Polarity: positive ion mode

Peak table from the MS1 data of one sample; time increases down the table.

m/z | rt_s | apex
506.469 | 1051 | 3.2e1
529.432 | 1051 | 2.8e1
583.489 | 1051 | 2.4e1
540.423 | 1051 | 1.5e1
710.660 | 1052 | 5.6e1
510.503 | 1052 | 4.6e1
508.481 | 1052 | 4.1e1
708.499 | 1052 | 3.3e1
391.280 | 1052 | 2.3e1
495.477 | 1052 | 2.0e1
464.400 | 1052 | 1.9e1
339.355 | 1052 | 1.7e1
393.307 | 1052 | 1.6e1
563.517 | 1052 | 5.9e1
752.705 | 1052 | 3.4e1
765.719 | 1052 | 1.6e1
692.485 | 1052 | 1.2e1
182.189 | 1053 | 5.9e1
551.537 | 1053 | 5.7e1
657.598 | 1053 | 4.9e1
641.578 | 1053 | 4.9e1
521.476 | 1053 | 4.0e1
445.315 | 1053 | 3.0e1
505.442 | 1053 | 2.5e1
526.429 | 1053 | 1.8e1
484.365 | 1053 | 1.4e1
583.593 | 1053 | 4.2e1
523.490 | 1053 | 3.9e1
357.260 | 1053 | 3.8e1
758.696 | 1053 | 3.2e1
506.460 | 1053 | 3.1e1
341.260 | 1053 | 1.5e1
652.665 | 1054 | 5.8e1
677.660 | 1054 | 5.4e1
589.541 | 1054 | 5.8e1
697.643 | 1055 | 3.9e1
617.575 | 1055 | 5.3e1
555.569 | 1055 | 3.0e1
136.017 | 1055 | 1.4e1
102.127 | 1056 | 6.1e1
